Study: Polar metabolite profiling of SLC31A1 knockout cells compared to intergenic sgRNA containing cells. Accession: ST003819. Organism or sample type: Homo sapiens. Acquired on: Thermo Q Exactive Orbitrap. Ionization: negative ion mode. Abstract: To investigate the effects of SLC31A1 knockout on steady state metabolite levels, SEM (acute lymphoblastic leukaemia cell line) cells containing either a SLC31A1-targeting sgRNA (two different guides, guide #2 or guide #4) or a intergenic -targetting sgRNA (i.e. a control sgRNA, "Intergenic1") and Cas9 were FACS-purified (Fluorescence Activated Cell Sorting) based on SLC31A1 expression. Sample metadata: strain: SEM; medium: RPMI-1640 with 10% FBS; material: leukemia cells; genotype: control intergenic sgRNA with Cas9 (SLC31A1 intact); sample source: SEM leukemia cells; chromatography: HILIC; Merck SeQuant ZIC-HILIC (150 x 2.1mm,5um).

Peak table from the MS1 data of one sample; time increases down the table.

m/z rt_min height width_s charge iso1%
792.246 18.12 1.4e5 26 2 99
696.776 18.12 1.4e5 27 - -
163.994 18.12 1.2e5 17 - -
813.737 18.12 1.2e5 13 - -
402.884 18.12 1.2e5 17 - -
898.212 18.12 9.7e4 15 2 80
150.962 18.12 9.2e4 23 - -
408.883 18.12 9.2e4 5 - -
96.988 18.14 1.4e6 22 - -
272.921 18.14 1.3e6 18 - -
144.975 18.14 1.1e6 20 1 6
771.748 18.14 9.5e5 24 - -
270.942 18.14 7.3e5 17 - -
579.811 18.14 6.5e5 21 - -
791.744 18.14 6.5e5 26 1 21
376.907 18.14 4.7e5 15 - -
908.710 18.14 4.3e5 17 - -
526.828 18.14 3.4e5 9 - -
295.405 18.14 3.2e5 14 - -
256.927 18.14 3.2e5 16 - -
613.301 18.14 2.4e5 15 - -
134.973 18.14 2.3e5 22 - -
825.231 18.14 2.0e5 20 2 155
296.919 18.14 1.9e5 15 - -
707.772 18.14 1.8e5 7 - -
970.688 18.14 1.7e5 18 - -
225.969 18.14 1.6e5 9 - -
760.758 18.14 1.4e5 15 - -
749.765 18.14 1.1e5 8 - -
82.973 18.14 1.0e5 21 - -
79.865 18.14 9.4e4 20 - -
601.805 18.14 9.2e4 7 - -
878.214 18.14 9.1e4 22 - -
685.779 18.16 1.4e6 21 1 10
453.850 18.16 7.2e5 14 - -
171.960 18.16 5.9e5 20 - -
82.975 18.16 5.4e5 20 - -
162.967 18.16 5.1e5 22 - -
877.713 18.16 4.9e5 20 - -
162.954 18.16 4.8e5 20 - -
416.899 18.16 3.1e5 18 - -
719.266 18.16 2.7e5 20 2 97
666.282 18.16 2.4e5 23 2 56
950.693 18.16 2.2e5 14 - -
334.917 18.16 2.1e5 16 - -
122.963 18.16 2.0e5 9 - -
372.894 18.16 2.0e5 22 - -
122.972 18.16 1.9e5 22 - -
480.852 18.16 1.9e5 13 - -
803.074 18.16 1.7e5 15 - -
294.890 18.16 1.7e5 17 - -
156.955 18.16 1.3e5 18 - -
180.958 18.16 1.1e5 31 - -
335.060 18.16 1.0e5 14 - -
315.402 18.16 1.0e5 16 - -
240.950 18.16 9.8e4 28 - -
383.889 18.16 9.6e4 18 - -
439.932 18.16 9.4e4 12 - -
189.008 18.16 9.1e4 17 - -
440.873 18.18 2.0e5 7 - -
227.966 18.18 1.7e5 23 - -
580.313 18.18 1.2e5 14 - -
162.971 18.18 1.1e5 21 - -
825.398 18.18 1.1e5 9 - -
356.904 18.18 1.0e5 20 - -
101.989 18.18 1.0e5 23 - -
454.352 18.18 1.0e5 15 - -
665.780 18.20 1.4e6 23 1 10
368.884 18.20 4.7e5 16 - -
162.969 18.20 2.0e5 20 - -
633.297 18.20 2.0e5 14 2 87
739.261 18.20 1.9e5 26 - -
188.948 18.20 1.5e5 9 - -
478.857 18.20 1.2e5 20 - -
313.918 18.20 1.1e5 22 - -
845.730 18.20 9.4e4 9 - -
438.929 18.22 3.4e5 24 - -
838.063 18.22 2.9e5 23 - -
162.906 18.22 2.1e5 15 - -
772.250 18.22 1.6e5 21 - -
789.742 18.22 1.4e5 14 - -
122.971 18.22 1.4e5 22 - -
163.018 18.22 1.2e5 20 - -
860.387 18.22 1.2e5 23 - -
228.948 18.24 1.6e5 6 - -
228.841 18.24 1.5e5 21 - -
767.753 18.24 1.2e5 24 - -
122.932 18.24 9.7e4 18 - -
102.990 18.24 9.5e4 27 - -
229.021 18.24 9.1e4 7 - -
260.952 18.26 2.2e5 23 - -
259.984 18.26 1.8e5 34 - -
200.957 18.28 2.2e5 31 - -
162.903 18.28 1.6e5 13 - -
878.715 18.28 1.2e5 10 - -
754.756 18.28 1.1e5 15 - -
843.388 18.28 9.9e4 10 - -
188.931 18.30 1.3e5 8 - -
825.064 18.30 1.0e5 8 - -
799.731 18.32 1.5e5 8 - -
